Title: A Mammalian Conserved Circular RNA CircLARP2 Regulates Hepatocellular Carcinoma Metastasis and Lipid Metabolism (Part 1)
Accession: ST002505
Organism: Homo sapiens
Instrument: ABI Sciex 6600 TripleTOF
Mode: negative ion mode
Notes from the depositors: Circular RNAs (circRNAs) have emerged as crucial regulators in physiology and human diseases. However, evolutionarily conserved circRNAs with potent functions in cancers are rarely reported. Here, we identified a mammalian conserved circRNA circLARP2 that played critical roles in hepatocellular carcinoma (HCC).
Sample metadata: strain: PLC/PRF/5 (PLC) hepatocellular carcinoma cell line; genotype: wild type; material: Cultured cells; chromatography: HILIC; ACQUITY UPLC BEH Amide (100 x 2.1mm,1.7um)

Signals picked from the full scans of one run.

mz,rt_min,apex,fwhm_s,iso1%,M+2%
1177.9134,17.21,1.6e5,5,66,-
1135.9407,17.21,1.4e5,9,67,37
303.9145,17.21,1.1e5,25,-,-
876.8057,17.21,1.0e5,5,66,-
1109.9250,17.23,7.7e5,8,72,29
1083.9093,17.23,3.8e5,9,76,29
850.7905,17.23,9.7e4,5,60,-
875.7381,17.27,1.3e6,5,59,19
849.7222,17.27,3.1e5,5,54,22
256.9559,17.27,1.9e5,62,-,-
230.9564,17.27,1.5e5,50,-,-
865.7091,17.27,1.4e5,9,66,50
714.5055,17.27,9.7e4,6,89,-
901.7537,17.29,1.1e6,6,61,21
891.7248,17.29,1.6e5,10,73,50
1433.0348,17.30,8.1e5,10,46,14
1460.0544,17.30,2.8e5,10,36,9
927.7698,17.32,3.8e5,9,67,20
1485.0668,17.32,1.7e5,11,43,-
916.8371,17.32,9.9e4,16,63,-
1149.9565,17.36,1.3e5,10,83,32
1191.9284,17.38,4.5e5,6,77,31
1165.9125,17.38,3.7e5,5,71,27
238.9322,17.38,1.5e5,13,-,-
1113.9103,17.38,1.4e5,6,85,66
1259.9161,17.38,1.1e5,5,94,33
1233.9004,17.38,1.0e5,5,73,-
323.2216,17.39,1.3e5,10,24,-
351.2531,17.39,1.3e5,9,-,-
1087.8952,17.39,1.1e5,7,73,56
218.9827,17.39,1.0e5,45,-,-
953.7852,17.41,1.3e5,13,-,-
889.7539,17.43,5.1e5,5,66,26
915.7696,17.43,4.2e5,7,66,18
933.7593,17.43,2.9e5,5,63,-
863.7381,17.43,1.7e5,5,60,-
1132.8722,17.43,1.2e5,8,80,-
959.7745,17.43,1.2e5,4,72,-
907.7431,17.43,1.1e5,7,63,-
979.8007,17.45,1.2e5,10,70,27
1005.8164,17.45,9.8e4,9,74,26
294.9544,17.47,1.3e5,76,16,-
384.9367,17.48,4.6e5,11,-,-
378.9197,17.48,4.0e5,14,7,-
452.9246,17.48,2.7e5,8,-,-
264.9353,17.48,1.5e5,14,-,-
242.9442,17.50,1.2e6,87,5,2
930.8532,17.50,4.6e5,5,67,23
956.8688,17.50,3.4e5,5,79,28
904.8371,17.50,2.5e5,5,71,-
1137.9566,17.50,2.4e5,6,69,32
226.9667,17.50,2.2e5,65,14,18
255.2337,17.50,2.2e5,24,17,-
306.9202,17.50,1.5e5,13,-,-
332.9233,17.50,1.2e5,13,-,-
362.9422,17.50,1.2e5,26,18,-
1004.8687,17.50,1.1e5,5,61,-
1134.8862,17.50,1.1e5,6,79,32
1111.9405,17.52,4.2e5,6,76,24
935.7745,17.52,2.0e5,6,67,-
233.9312,17.52,1.6e5,285,-,-
919.7571,17.54,1.6e5,10,-,-
920.7604,17.54,1.5e5,10,71,35
285.9096,17.56,1.2e5,60,-,-
249.9788,17.59,8.5e5,98,-,-
877.7537,17.59,6.3e5,7,58,19
209.9271,17.61,1.6e5,121,-,-
893.7402,17.61,1.5e5,11,71,-
930.8528,17.65,3.2e5,7,67,-
955.8010,17.65,2.6e5,8,63,26
918.8533,17.65,1.9e5,7,65,-
944.8687,17.65,1.3e5,8,64,-
1151.9731,17.65,1.0e5,8,86,42
336.9429,17.65,1.0e5,60,-,-
1125.9563,17.66,7.5e5,8,75,28
904.8371,17.66,1.6e5,4,63,-
981.8169,17.66,1.1e5,7,65,26
917.7857,17.70,3.8e5,8,66,19
943.8010,17.70,3.1e5,7,61,17
891.7699,17.72,1.3e5,9,56,19
907.7560,17.72,9.8e4,7,66,52
961.7907,17.72,9.7e4,7,72,-
323.2217,17.74,1.4e5,10,18,-
299.9202,17.74,1.4e5,10,13,-
351.2531,17.74,1.2e5,9,-,-
303.9146,17.74,1.0e5,10,-,-
361.1648,17.74,1.0e5,11,-,-
932.8690,17.77,5.2e5,4,67,-
958.8846,17.77,4.6e5,5,71,-
1086.8875,17.79,1.0e5,8,79,29
957.8165,17.83,8.1e5,8,66,22
931.8010,17.85,1.3e6,7,66,22
905.7853,17.87,6.6e5,7,63,21
983.8326,17.88,1.3e5,9,75,-
958.8847,17.90,3.3e5,7,-,-
932.8690,17.90,3.1e5,6,64,-
887.7746,17.90,2.3e5,6,56,-
960.8985,17.92,3.3e5,7,62,-
861.7586,17.92,1.3e5,6,62,-
945.8168,17.96,1.7e5,7,71,19
